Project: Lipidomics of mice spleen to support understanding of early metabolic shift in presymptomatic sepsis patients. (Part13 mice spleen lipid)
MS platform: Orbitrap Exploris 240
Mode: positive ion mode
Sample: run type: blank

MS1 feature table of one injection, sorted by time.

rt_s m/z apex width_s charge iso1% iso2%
1226 682.515 6.6e4 24 - - -
1226 793.579 5.6e4 11 - - -
1227 890.651 6.0e4 14 - - -
1227 852.250 5.9e4 5 - - -
1227 692.836 5.8e4 23 - - -
1227 848.630 5.2e4 12 - - -
1227 803.590 8.9e4 66 - - -
1227 791.593 7.0e4 10 - - -
1227 321.264 5.4e4 14 - - -
1227 342.191 5.3e4 5 - - -
1227 631.393 5.2e4 18 - - -
1227 601.472 5.0e4 5 - - -
1228 856.637 8.4e4 36 - - -
1228 894.662 8.0e4 12 - - -
1228 279.159 6.2e4 32 - - -
1228 1071.793 5.8e4 6 - - -
1228 300.202 5.6e4 15 - - -
1228 682.180 1.3e5 35 - - -
1228 499.314 8.9e4 143 - - -
1228 859.628 7.4e4 5 - - -
1228 553.408 5.2e4 5 - - -
1229 798.263 1.1e5 52 - - -
1229 837.625 5.6e4 4 - - -
1229 796.580 5.0e4 4 - - -
1230 777.575 1.3e5 18 - - -
1230 821.501 6.4e4 9 - - -
1230 732.446 5.8e4 46 - - -
1230 891.648 5.6e4 6 - - -
1230 568.349 5.5e4 9 - - -
1230 636.980 7.0e4 41 - - -
1230 726.533 5.1e4 8 - - -
1230 603.453 4.8e4 4 - - -
1231 993.741 6.2e4 30 - - -
1231 914.014 5.6e4 7 3 129 -
1231 464.131 5.5e4 20 - - -
1231 1159.856 4.9e4 6 - - -
1232 760.549 6.0e4 19 - - -
1232 1130.334 7.9e4 3 - - -
1232 1101.315 7.4e4 93 - - -
1232 934.030 6.2e4 8 - - -
1232 983.715 5.5e4 9 - - -
1232 573.359 5.2e4 14 - - -
1233 832.608 1.0e5 19 - - -
1233 1035.681 7.6e4 242 - - -
1233 834.616 7.2e4 11 - - -
1233 821.108 6.1e4 14 - - -
1233 1076.768 5.1e4 7 - - -
1234 817.609 1.2e5 54 - - -
1234 788.578 8.0e4 25 - - -
1234 556.174 5.7e4 24 - - -
1234 781.583 1.5e5 32 - - -
1234 801.587 1.1e5 53 - - -
1234 557.348 6.4e4 14 - - -
1234 607.960 6.4e4 7 - - -
1234 759.673 5.8e4 9 - - -
1234 1068.647 5.4e4 3 - - -
1235 850.251 5.9e4 16 - - -
1235 285.928 4.8e4 16 - - -
1236 746.260 5.9e4 5 - - -
1236 402.358 5.7e4 26 - - -
1236 1014.750 5.5e4 3 - - -
1236 1091.742 5.2e4 6 - - -
1236 598.222 5.0e4 12 - - -
1236 933.693 7.9e4 48 - - -
1236 830.608 7.8e4 10 - - -
1236 477.301 7.2e4 3 - - -
1236 718.531 5.3e4 8 - - -
1237 985.232 1.3e5 24 - - -
1237 767.564 6.6e4 6 - - -
1237 614.449 6.4e4 11 - - -
1238 818.592 1.0e5 30 - - -
1238 1043.273 8.2e4 25 - - -
1238 840.626 7.9e4 26 - - -
1238 559.425 7.1e4 12 - - -
1238 1188.377 6.3e4 11 - - -
1238 782.583 6.1e4 3 - - -
1238 259.916 5.7e4 5 - - -
1238 771.567 7.7e4 4 - - -
1238 799.589 6.5e4 10 - - -
1238 895.335 6.0e4 16 - - -
1238 780.573 5.9e4 10 - - -
1238 500.379 5.7e4 8 - - -
1238 601.472 5.6e4 5 - - -
1238 835.617 5.3e4 5 - - -
1238 638.270 5.2e4 9 - - -
1238 573.359 4.8e4 6 - - -
1239 569.434 1.0e5 81 - - -
1239 895.000 9.0e4 49 - - -
1239 211.144 8.8e4 276 - - -
1239 825.602 8.7e4 5 - - -
1239 535.335 7.9e4 30 - - -
1239 686.203 7.0e4 5 - - -
1239 593.442 5.4e4 9 - - -
1239 497.424 5.2e4 30 - - -
1239 742.674 5.2e4 3 - - -
1239 387.214 5.0e4 15 - - -
1239 703.506 4.8e4 9 - - -
1240 345.898 1.1e5 152 - - -
1240 817.943 1.1e5 24 - - -
1240 762.561 7.6e4 14 - - -
